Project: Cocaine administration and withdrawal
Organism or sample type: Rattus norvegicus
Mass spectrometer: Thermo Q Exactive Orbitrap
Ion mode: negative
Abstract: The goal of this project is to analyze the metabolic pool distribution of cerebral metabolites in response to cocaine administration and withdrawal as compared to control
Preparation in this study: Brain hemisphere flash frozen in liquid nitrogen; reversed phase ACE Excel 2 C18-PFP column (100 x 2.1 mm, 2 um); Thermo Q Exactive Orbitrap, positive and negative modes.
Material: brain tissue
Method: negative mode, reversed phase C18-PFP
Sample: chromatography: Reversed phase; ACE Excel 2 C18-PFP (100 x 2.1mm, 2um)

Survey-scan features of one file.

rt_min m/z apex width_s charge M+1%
2.66 842.3 5.7e3 8 - -
2.67 861.5 7.2e3 2 1 60
2.67 254.1 9.7e3 2 - -
2.67 915.6 5.8e3 3 - -
2.68 444.1 7.1e3 5 - -
2.68 241.2 6.8e3 2 - -
2.68 819.5 6.5e3 3 1 51
2.69 943.7 6.2e3 2 - -
2.69 570.2 5.7e3 3 - -
2.70 760.9 1.1e4 3 - -
2.70 933.3 7.0e3 4 - -
2.70 507.1 6.1e3 2 - -
2.71 570.6 1.7e4 2 1 35
2.71 271.2 1.5e4 2 1 19
2.71 562.3 1.0e4 2 1 45
2.71 473.4 7.0e3 4 - -
2.71 916.7 1.6e4 3 1 51
2.71 951.1 8.9e3 3 1 93
2.71 373.2 7.1e3 2 - -
2.71 892.3 6.5e3 2 - -
2.72 471.3 9.6e3 2 1 42
2.72 468.2 7.7e3 2 - -
2.72 927.5 6.0e3 2 1 77
2.73 222.7 1.8e4 2 - -
2.73 439.9 9.7e3 3 - -
2.73 458.2 6.1e3 2 - -
2.73 538.2 5.8e3 3 - -
2.74 837.2 1.9e4 2 1 70
2.74 825.2 1.2e4 2 - -
2.74 207.0 1.1e4 2 - -
2.74 814.2 1.0e4 2 - -
2.74 859.1 8.0e3 2 1 53
2.74 439.5 6.3e3 5 - -
2.75 436.1 2.2e4 2 1 27
2.75 587.9 1.5e4 3 1 36
2.75 828.8 1.4e4 3 - -
2.75 851.2 8.9e3 4 1 49
2.75 655.3 8.9e3 2 - -
2.75 853.3 6.3e3 6 - -
2.75 355.2 6.0e3 3 - -
2.75 304.1 1.1e4 2 - -
2.75 286.3 6.9e3 2 - -
2.76 780.6 2.2e4 2 1 30
2.76 242.2 1.6e4 2 - -
2.76 712.1 8.2e3 2 - -
2.76 467.3 5.7e3 2 - -
2.77 378.1 1.9e4 3 - -
2.77 380.2 1.5e4 2 1 24
2.77 520.2 1.1e4 3 - -
2.77 782.3 6.6e3 4 - -
2.78 823.2 3.6e4 2 1 64
2.78 402.2 1.7e4 4 - -
2.78 845.3 1.6e4 2 1 48
2.78 497.9 1.1e4 4 - -
2.78 847.2 8.6e3 3 1 61
2.79 230.2 1.4e4 2 - -
2.79 631.3 5.7e3 3 - -
2.79 968.9 8.7e3 3 - -
2.79 462.2 7.4e3 7 - -
2.79 388.0 6.2e3 3 - -
2.80 305.1 1.4e4 3 - -
2.80 370.2 9.1e3 2 - -
2.80 377.3 6.1e3 5 - -
2.81 861.1 7.5e3 3 1 78
2.82 410.3 1.8e4 2 1 35
2.82 736.2 9.0e3 2 - -
2.82 265.1 9.7e3 3 - -
2.82 413.4 6.3e3 2 - -
2.83 750.0 2.9e4 2 1 49
2.83 379.1 2.4e4 2 - -
2.83 928.7 7.0e3 3 - -
2.83 792.9 6.2e3 3 - -
2.83 772.1 6.0e3 3 - -
2.84 492.5 2.0e4 2 - -
2.84 263.1 1.3e4 2 - -
2.84 761.4 1.0e4 3 1 57
2.84 359.1 1.0e4 3 - -
2.84 787.5 7.3e3 3 - -
2.84 229.2 6.8e3 3 - -
2.84 939.8 6.0e3 3 - -
2.85 606.9 9.7e3 2 1 43
2.85 524.2 6.8e3 5 1 49
2.86 574.2 9.0e3 3 - -
2.86 515.4 8.0e3 2 - -
2.86 524.1 6.4e3 3 1 52
2.86 940.2 5.8e3 6 1 52
2.86 522.1 1.9e4 4 1 25
2.87 543.4 2.0e4 2 - -
2.87 724.6 7.1e3 4 - -
2.87 354.2 5.7e3 4 - -
2.88 699.1 2.2e4 2 1 34
2.88 465.2 1.1e4 3 - -
2.88 870.8 6.6e3 4 - -
2.88 350.2 6.1e3 4 - -
2.90 336.1 3.1e4 2 1 20
2.90 959.8 8.7e3 2 - -
2.90 982.5 6.6e3 3 - -
2.90 267.2 5.9e3 3 - -
2.90 328.3 2.1e4 2 - -
2.90 330.2 1.4e4 2 1 27
2.90 634.3 9.6e3 3 - -
2.90 904.9 9.5e3 2 - -
2.90 662.1 8.8e3 3 - -
2.90 964.4 8.5e3 4 - -
2.90 318.2 8.0e3 3 - -
2.90 430.2 7.5e3 2 1 31
2.90 256.2 7.2e3 3 1 27
2.90 440.2 6.7e3 3 - -
2.90 517.1 6.2e3 3 - -
2.90 279.1 6.1e3 2 - -
2.90 716.8 6.1e3 2 - -
2.90 834.8 6.0e3 2 - -
2.90 496.9 6.0e3 2 - -
2.90 441.1 5.8e3 4 - -
2.91 474.3 3.6e4 4 1 35
2.91 642.0 3.3e4 2 1 20
2.91 839.0 2.8e4 2 1 57
2.91 843.1 2.6e4 2 1 54
2.91 893.8 2.4e4 3 - -
2.91 423.1 2.4e4 2 - -
2.91 894.8 2.3e4 2 1 23
2.91 640.0 2.1e4 3 - -
2.91 859.2 1.8e4 2 1 56
2.91 786.2 1.3e4 3 - -
2.91 750.8 1.2e4 2 1 48
2.91 240.2 1.1e4 4 - -
2.91 658.0 9.8e3 3 1 49
2.91 660.0 9.4e3 3 - -
2.91 862.7 8.9e3 3 - -
2.91 296.0 8.3e3 2 - -
2.91 332.2 7.8e3 3 - -
2.91 880.4 7.7e3 1 1 80
2.91 734.8 7.5e3 4 - -
2.91 590.3 7.2e3 1 - -
2.91 509.2 7.1e3 2 - -
2.91 457.2 7.0e3 2 - -
2.91 586.1 6.8e3 5 - -
2.91 908.4 6.7e3 4 - -
2.91 544.1 6.6e3 2 - -
2.91 804.6 6.3e3 2 - -
2.91 965.0 5.9e3 3 - -
2.91 656.0 5.8e3 2 - -
2.91 355.3 5.6e3 2 - -
2.91 181.1 3.7e4 2 1 21
2.91 748.8 2.7e4 2 1 48
2.91 302.3 1.7e4 2 1 23
2.91 183.1 1.6e4 2 - -
2.91 641.0 1.5e4 2 - -
2.91 258.1 1.5e4 2 1 19
2.91 438.2 1.4e4 2 - -
2.91 942.0 1.4e4 4 - -
2.91 519.2 1.2e4 3 1 29
2.91 810.1 1.2e4 2 - -
2.91 439.1 1.2e4 3 - -
2.91 639.3 1.1e4 3 - -
2.91 636.0 1.1e4 2 - -
2.91 717.9 1.1e4 1 - -
2.91 857.0 1.0e4 2 - -
2.91 637.2 8.0e3 3 - -
2.91 541.3 7.3e3 2 - -
2.91 562.5 6.8e3 2 - -
2.91 706.1 6.5e3 2 - -
2.91 878.3 6.4e3 3 1 43
2.91 596.8 6.3e3 2 - -
2.91 453.2 6.3e3 2 - -
2.91 234.1 6.3e3 2 - -
2.91 479.2 5.9e3 2 - -
2.91 912.0 5.8e3 5 - -
2.92 923.7 2.3e4 3 - -
2.92 923.2 2.3e4 3 - -
2.92 848.9 1.7e4 2 1 68
2.92 614.9 1.1e4 3 1 61
2.92 981.0 1.0e4 3 - -
2.92 958.1 9.8e3 2 - -
2.92 282.1 9.7e3 4 - -
2.92 383.2 9.0e3 3 - -
2.92 930.3 9.0e3 4 - -
2.92 690.2 8.8e3 2 - -
2.92 573.1 8.8e3 3 - -
2.92 590.8 8.3e3 2 1 47
2.92 945.9 7.4e3 5 - -
2.92 635.2 6.7e3 4 - -
2.92 501.2 6.5e3 4 - -
2.92 956.3 6.3e3 3 - -
2.92 625.3 6.2e3 3 - -
2.92 339.2 5.9e3 3 - -
2.93 581.1 2.6e4 2 1 54
2.93 558.2 2.4e4 2 - -
2.93 958.9 1.8e4 2 1 52
2.93 561.1 1.7e4 2 - -
2.93 394.1 1.3e4 2 - -
2.93 945.4 1.3e4 2 1 49
2.93 733.8 1.3e4 2 - -
2.93 466.2 1.0e4 2 - -
2.93 782.2 8.5e3 3 - -
2.93 741.3 8.2e3 3 - -
2.93 343.2 8.2e3 2 - -
2.93 934.4 7.0e3 2 - -
2.93 213.1 6.9e3 3 - -
2.93 953.4 6.5e3 3 - -
2.93 272.1 6.5e3 4 - -
2.93 759.1 6.1e3 3 - -
2.94 446.0 2.7e4 2 - -
2.94 558.9 1.7e4 2 - -
2.94 583.1 1.7e4 3 1 21
2.94 785.5 1.3e4 3 - -
2.94 477.3 9.3e3 3 - -
2.94 760.1 8.3e3 2 - -
2.94 585.1 8.0e3 5 - -
2.94 909.2 7.9e3 2 1 37
2.94 443.3 7.9e3 3 - -
2.94 803.6 6.8e3 3 - -
2.94 806.4 6.7e3 3 - -
2.94 425.2 6.5e3 4 - -
2.94 535.2 5.8e3 2 - -
2.94 491.0 3.2e4 2 - -
2.94 270.0 2.4e4 4 - -
2.94 605.2 1.7e4 3 - -
2.94 943.6 1.0e4 4 - -
2.94 965.9 9.7e3 3 - -
2.94 653.8 9.4e3 2 1 26
2.94 732.1 8.5e3 3 - -
2.94 628.2 8.0e3 4 1 53
2.94 781.7 6.6e3 6 - -
2.95 732.8 8.4e3 3 - -
2.95 761.0 7.6e3 3 1 36
2.95 835.0 7.4e3 2 - -
2.95 293.2 6.7e3 3 - -
2.96 888.6 2.8e4 2 1 29
2.96 381.9 2.2e4 3 - -
2.96 764.7 1.2e4 3 - -
2.96 458.1 9.5e3 5 - -
2.97 992.1 1.6e4 4 1 18
2.97 766.3 1.0e4 4 - -
2.97 384.0 9.5e3 3 - -
2.97 765.4 8.2e3 4 - -
2.97 660.9 7.9e3 7 - -
2.97 788.9 6.5e3 6 - -
2.97 601.9 1.5e4 2 - -
2.97 603.9 9.2e3 2 - -
2.97 769.0 7.1e3 4 - -
2.98 559.4 6.9e3 3 - -
2.99 666.9 8.4e3 2 1 56
2.99 882.5 7.1e3 1 1 46
3.00 668.9 1.3e4 2 - -
3.00 642.4 1.1e4 2 1 42
3.00 777.1 6.7e3 7 - -
3.00 958.0 6.2e3 2 - -
3.00 704.9 2.7e4 2 1 22
3.00 738.0 2.4e4 2 1 40
3.00 735.2 1.0e4 3 - -
3.00 758.1 9.4e3 2 - -
3.00 574.1 8.8e3 4 1 50
3.00 836.1 6.2e3 3 - -
3.01 287.1 2.0e4 2 1 19
3.01 241.1 1.5e4 4 - -
3.01 271.2 1.4e4 2 - -
3.01 759.2 1.1e4 3 1 74
3.01 848.7 9.9e3 2 - -
3.01 242.2 6.9e3 2 - -
3.01 411.2 6.2e3 3 1 42
3.02 528.2 3.0e4 2 1 23
3.02 750.2 2.8e4 4 - -
3.02 377.3 1.9e4 2 1 28
3.02 770.5 1.8e4 3 1 31
3.02 775.2 1.7e4 2 1 60
3.02 893.1 8.4e3 3 - -
3.02 473.2 6.0e3 4 - -
3.03 350.1 3.0e4 2 1 23
3.03 397.1 2.1e4 3 1 31
3.03 820.8 1.1e4 2 - -
3.03 727.1 6.0e3 1 1 68
3.03 847.2 5.9e3 6 - -
3.03 772.4 5.7e3 3 - -
3.04 465.2 1.5e4 2 - -
3.04 471.3 1.5e4 2 - -
3.04 338.3 8.4e3 2 - -
3.04 713.4 8.1e3 3 1 44
3.04 961.0 7.3e3 2 1 72
3.04 400.2 5.7e3 9 - -
3.04 253.2 1.5e4 2 - -
3.06 507.3 9.6e3 2 - -
3.07 373.1 2.3e4 3 1 22
3.07 314.2 8.9e3 2 - -
3.07 991.9 5.7e3 5 - -
3.08 283.2 2.6e4 2 1 23
3.08 471.3 1.4e4 2 - -
3.08 891.0 7.2e3 1 1 41
3.08 981.3 1.5e4 3 1 61
3.08 442.2 9.2e3 2 - -
3.08 992.8 9.0e3 3 1 43
3.09 531.9 9.0e3 2 - -
3.09 224.1 8.4e3 2 - -
3.09 348.9 7.4e3 2 - -
3.09 439.3 5.7e3 3 - -
3.11 472.2 1.0e4 3 - -
3.12 803.0 1.6e4 2 - -
3.13 804.0 1.7e4 4 1 29
3.13 225.2 1.3e4 3 - -
3.13 312.2 7.4e3 3 - -
3.13 300.2 6.8e3 2 - -
3.13 592.2 6.3e3 4 - -
3.14 627.9 2.8e4 2 - -
3.14 619.4 2.1e4 4 1 56
3.14 630.8 1.5e4 3 1 41
3.14 229.1 1.4e4 4 1 21
3.14 470.3 9.9e3 2 - -
3.14 789.8 9.2e3 2 - -
3.14 791.0 8.9e3 3 - -
3.14 322.1 8.4e3 2 - -
3.14 468.6 7.0e3 3 - -
3.14 618.1 5.8e3 3 - -
3.14 507.0 3.7e4 3 1 28
3.14 998.7 3.4e4 3 1 44
3.14 756.0 2.2e4 3 1 37
3.14 629.2 2.1e4 3 - -
3.14 773.8 2.0e4 3 1 48
3.14 775.8 1.8e4 3 1 52
3.14 749.9 1.5e4 2 1 45
3.14 627.2 1.3e4 2 - -
3.14 997.8 1.3e4 3 - -
3.14 771.9 1.1e4 3 1 68
3.14 325.9 9.7e3 4 - -
3.14 632.8 9.2e3 3 1 34
3.14 794.9 7.9e3 3 - -
3.14 770.0 7.4e3 3 1 43
3.14 525.0 6.5e3 3 - -
3.15 526.9 1.1e4 3 - -
3.15 793.8 9.3e3 3 - -
3.15 542.9 7.3e3 4 - -
3.16 791.9 1.0e4 4 1 78
3.16 858.6 9.7e3 3 - -
3.16 869.3 6.3e3 3 1 88
3.17 328.0 7.6e3 5 - -
3.18 354.2 6.3e3 4 - -
3.19 605.0 1.1e4 3 1 48
3.19 431.2 9.0e3 2 1 36
3.20 223.1 5.9e3 3 - -
3.22 826.5 7.1e3 4 1 75
3.22 739.6 6.8e3 3 - -
3.23 946.4 1.0e4 3 1 69
3.23 988.1 8.2e3 2 - -
3.24 158.1 1.1e4 2 - -
3.24 488.2 8.6e3 3 1 34
3.24 867.8 8.6e3 3 1 53
3.24 974.4 8.4e3 5 1 83
3.24 285.1 7.8e3 2 - -
3.24 965.3 9.3e3 3 1 84
3.24 867.3 7.6e3 5 1 60
3.26 320.0 6.9e3 3 - -
3.26 741.5 6.4e3 2 1 52
3.27 931.1 8.6e3 2 - -
3.27 391.2 6.1e3 5 - -
3.27 403.2 6.0e3 3 - -
3.28 801.6 2.4e4 4 1 13
3.28 812.1 1.1e4 4 1 21
3.28 359.2 6.7e3 2 - -
3.29 800.9 3.5e4 2 1 40
3.29 811.7 9.2e3 3 - -
3.29 823.1 8.6e3 3 1 36
3.29 836.1 8.1e3 4 - -
3.29 390.2 6.7e3 2 - -
3.30 950.8 7.4e3 5 - -
3.30 807.2 6.3e3 4 - -
3.30 943.2 6.2e3 5 - -
3.31 787.4 1.1e4 3 - -
3.31 197.1 9.8e3 3 - -
3.31 341.2 6.1e3 3 - -
3.31 942.8 5.9e3 3 1 90
3.32 784.3 8.8e3 3 - -
3.32 322.2 6.8e3 2 1 35
3.33 785.0 5.7e3 5 - -
3.33 476.3 1.4e4 2 1 31
3.33 243.2 1.3e4 2 - -
3.33 986.7 1.0e4 3 - -
3.33 815.6 8.7e3 3 1 53
3.33 780.5 7.3e3 2 - -
3.33 240.1 5.9e3 2 - -
3.34 946.7 7.8e3 2 - -
3.37 304.1 3.0e4 2 1 13
3.37 867.5 1.4e4 3 1 63
3.37 405.3 1.0e4 2 1 34
3.37 995.4 1.0e4 3 - -
3.37 797.6 7.9e3 2 - -
3.37 372.3 6.7e3 3 - -
3.37 359.3 6.2e3 4 - -
3.37 326.2 6.1e3 2 - -
3.37 350.2 3.3e4 2 1 20
3.37 493.5 6.4e3 3 1 29
3.37 896.7 6.3e3 2 1 58
3.38 895.9 6.7e3 4 - -
3.39 796.7 2.2e4 3 - -
3.39 431.3 1.6e4 2 1 25
3.39 597.3 7.1e3 2 - -
3.39 430.7 6.7e3 2 - -
3.40 190.1 3.7e4 2 1 18
3.40 935.1 3.3e4 4 1 46
3.40 292.2 1.5e4 2 1 22
3.40 460.3 1.0e4 2 1 33
3.40 966.0 7.3e3 3 - -
